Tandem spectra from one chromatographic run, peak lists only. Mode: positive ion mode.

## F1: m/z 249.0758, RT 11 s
LARGE: 81.0698,95.0853,105.0697,107.0855,109.1009,147.0804,151.0388,161.0596,161.0958,175.0753,177.0546,177.0907,193.0495,193.1218,203.0701,203.1057,205.0857,221.0449,221.0799,231.0645 | MEDIUM: 133.1009,147.1163,161.1315,175.1115,203.1431,205.0494,231.1012,231.1378

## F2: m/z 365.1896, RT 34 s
LARGE: 151.0724,183.0987 | MEDIUM: 72.0807,153.0880,165.0879,195.0986,227.1249 | SMALL: 95.0489,110.0711,116.0702,120.0807,121.1016,123.0437,139.0728,152.0764,251.1507,296.0075,329.2090

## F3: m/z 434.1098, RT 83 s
LARGE: 226.0382,257.0692,275.0801,370.0394,371.0338 | MEDIUM: 56.9650,196.0337,208.0276,239.0584,240.0237,323.0490,369.0363,372.1114,390.1209,408.1301 | SMALL: 112.8878,136.0387,178.0493,227.8628,281.1331,366.1201,434.1102

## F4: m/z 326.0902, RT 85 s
LARGE: 257.0691,275.0796,285.0635,303.0743 | MEDIUM: 84.9594,239.0586,285.0171,293.0901,304.0769,321.0859 | SMALL: 56.9650,70.0650,79.0541,81.0334,86.0964,95.0851,165.0900,199.0266,213.0798,213.1235,215.0218,222.0072,226.0386,227.0588,231.0536,258.0729,276.0823,286.0688

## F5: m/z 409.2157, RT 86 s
LARGE: 151.0723,165.0878,195.0984,227.1246 | MEDIUM: 70.9918,183.0984,197.1134 | SMALL: 226.0374

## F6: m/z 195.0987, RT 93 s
LARGE: 165.0879 | MEDIUM: 136.0391,178.0494,178.0855 | SMALL: 69.0447,89.0595,98.0711,110.0598,113.9634,131.9740,135.0437,136.0615,138.0772,149.0595,150.0909,153.0545,154.0493,166.0923,167.0336,177.0538,195.0994

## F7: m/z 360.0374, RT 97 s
LARGE: 360.0371 | MEDIUM: 116.1067,257.0892 | SMALL: 216.1224

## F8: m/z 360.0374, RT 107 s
LARGE: 360.0372 | MEDIUM: 116.1068,257.0891 | SMALL: 123.1166,216.1223

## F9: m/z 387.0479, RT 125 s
LARGE: 387.0472 | MEDIUM: 60.0445,121.0283,247.1655,255.0088 | SMALL: 56.0049,95.0485,98.9107,119.0540,192.0034,208.9547

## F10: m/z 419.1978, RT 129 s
LARGE: 205.0805,249.1066 | MEDIUM: 84.0806,161.0541,237.1067,250.1091,298.2004,419.1978 | SMALL: 123.1166,139.0723,166.1584,193.0809,206.0843,241.0386

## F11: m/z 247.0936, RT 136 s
LARGE: 200.0703,228.0651,247.0942 | MEDIUM: 86.0963,87.0996,201.0738,229.0681 | SMALL: 69.0694,133.0640,135.0415,137.0203,146.1170,161.0590,177.0541,179.0308,202.0854,205.0831,206.0786,207.0989

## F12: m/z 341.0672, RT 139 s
LARGE: 219.0625,341.0660 | MEDIUM: 121.0264,144.9928,268.0380,287.0540,301.0359,305.0652 | SMALL: 70.0651,81.0334,84.9596,86.0964,135.0437,142.9774,143.9851,170.0003,201.0517,211.0421,213.0081,220.0661,243.0643,255.0308,273.0417,277.0638,279.1829,281.0327,299.0432,306.0672

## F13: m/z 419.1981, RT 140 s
LARGE: 205.0805,249.1067 | MEDIUM: 161.0543,237.1068,250.1096,419.1982 | SMALL: 84.0806,193.0803,206.0828,218.0755,219.0797,298.1996,299.1387,327.1334,373.1387

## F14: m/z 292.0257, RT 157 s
LARGE: 130.0648,269.0101,287.0205 | MEDIUM: 134.0445,168.9944,219.0648,257.0800,270.0131,292.0262 | SMALL: 70.9577,72.9370,81.0697,88.9682,90.9475,95.0853,131.0684,142.9787,160.9893,191.0697,193.1385,199.0048,227.0220,229.0852,250.9990,251.0413,273.1216,275.0930,288.0237

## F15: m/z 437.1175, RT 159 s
LARGE: 241.0443,259.0552 | MEDIUM: 137.0595,197.0805,231.0610,242.0478,253.0379,271.0484,277.0659,300.1023,301.0653,437.1163 | SMALL: 187.0705,199.0341,215.0655,217.0456,235.0259,254.0412,260.0586,276.0534,281.0590,282.0688,299.0697,301.1033,319.0761,377.1313,418.1403,419.1351

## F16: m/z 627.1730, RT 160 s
LARGE: 253.0379,271.0485,431.1006 | MEDIUM: 235.0258,276.0540,432.1012 | SMALL: 201.0431,254.0411,272.0529,294.0650

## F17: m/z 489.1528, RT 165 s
LARGE: 254.0695,282.0644,300.0749,489.1526 | MEDIUM: 156.0330,236.0588,238.0746,264.0533,283.0654,305.0805,471.1446 | SMALL: 138.0221,203.0225,220.0639,239.0779,253.0379,255.0726,256.0851,261.0907,267.0078,269.0092,270.0701,271.0477,272.0796,277.0856,301.0777,323.0905,427.1541

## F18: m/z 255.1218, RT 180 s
LARGE: 97.0646,123.0438,173.0957,191.1063,209.1144,210.1117,219.1011,237.1114,255.1245 | MEDIUM: 95.0490,99.0439,109.0646,127.0751,141.0544,145.1009,151.0733,159.0799,163.0729,163.1114,177.0903,193.0845,198.1121,201.0907,208.1324,211.0961,227.1384,236.1103,238.1066

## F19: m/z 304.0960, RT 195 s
LARGE: 113.0595,258.0644,276.0749 | MEDIUM: 205.0468,206.0542,240.0535,259.0676,260.0893,281.0803,287.0542 | SMALL: 114.0627,197.0477,215.0560,217.0490,219.0648,222.0422,243.0647,245.0439,261.0734,263.0686,273.0686,277.0784,299.0903

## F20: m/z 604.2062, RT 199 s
LARGE: 378.0497,420.0967,421.1159 | MEDIUM: 273.0287,350.0674,379.0525,422.1201 | SMALL: 212.9711,230.9820,256.0255,274.0350,279.0549,334.9948,336.0013,336.0395,345.0152,351.0718,359.1152,360.0394,377.0415,403.1064

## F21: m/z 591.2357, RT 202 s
LARGE: 259.0572,293.1326,355.1691 | MEDIUM: 217.0806,294.1354,325.1586 | SMALL: 185.0546,188.0227,249.1067,258.0644,260.0605,261.1066,263.1219,326.1620,356.1734,406.1535,407.1542,424.1638,478.1378

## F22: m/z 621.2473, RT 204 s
LARGE: 259.0572,261.1065,323.1430,337.1586 | MEDIUM: 338.1616,385.1795 | SMALL: 122.0540,260.0607,262.1094,293.1321,324.1451,355.1685,386.1845,582.3815

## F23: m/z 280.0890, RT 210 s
LARGE: 217.0854,218.0888,243.0646,261.0751,262.0785 | MEDIUM: 175.0749,187.0750,189.0906,215.0698,219.0647,233.0802,234.0836,235.0961,244.0680,280.0890 | SMALL: 86.0961,139.0863,149.0706,161.0955,174.0674,185.0594,190.0941,199.0750,205.0854,216.0732,234.1594,236.0995,263.0804

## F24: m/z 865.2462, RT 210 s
LARGE: 345.1111,543.1791,587.1683 | MEDIUM: 327.1006,341.0799,359.0904,525.1685,544.1823,561.1890,569.1572,588.1714 | SMALL: 293.1253,294.1287,309.0930,328.1033,342.0826,346.1145,363.1225,368.1279,468.1003,526.1725,541.1633,562.1920,570.1609

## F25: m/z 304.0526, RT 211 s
LARGE: 219.0646,231.0645,257.0437 | MEDIUM: 95.0489,191.0697,203.0697,213.0540,232.0678,243.0645,258.0469,259.0596,261.0750,263.0543,269.0436,275.0542,304.0523 | SMALL: 113.0594,201.0539,215.0698,217.0852,221.0441,235.0594,244.0959,245.0438,260.0627,274.9981,276.0573,287.0544

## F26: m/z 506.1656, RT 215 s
LARGE: 184.0964,267.1699,295.1645 | MEDIUM: 84.0806,139.0746,151.0724,167.0698,168.1016,183.1009,185.0999,261.0753,268.1731,273.0753,296.1677,305.0648,323.1591 | SMALL: 125.0594,153.0881,156.1019,219.0647,255.0648,263.0546,274.0786,313.1753,341.1699,411.1404,455.1676,473.1779

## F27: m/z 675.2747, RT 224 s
LARGE: 341.1348 | MEDIUM: 342.1382,357.1298 | SMALL: 358.1332

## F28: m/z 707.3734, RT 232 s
LARGE: 247.1661,387.2129,388.2163 | MEDIUM: 248.1696,341.1347,342.1381 | SMALL: 343.1488,389.2192

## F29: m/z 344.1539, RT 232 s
LARGE: 163.0362,163.0723,177.0879,203.1038,207.0984,344.1526 | MEDIUM: 86.0963,164.0396,187.1477,204.1072 | SMALL: 81.0697,95.0490,95.0854,102.0911,107.0852,109.1010,123.0438,145.1007,147.1162,157.1008,159.1165,185.1318,231.0744,239.1243,269.1347,279.0514,280.0471,327.1942

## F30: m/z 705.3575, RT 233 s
LARGE: 247.1662,341.1348,387.2129 | MEDIUM: 388.2164 | SMALL: 248.1696,342.1381,419.1719,705.3546

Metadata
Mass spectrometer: Q Exactive
Run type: pooled QC
Method: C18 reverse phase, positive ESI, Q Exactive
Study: Chemical and Genetic Fungal Diversity
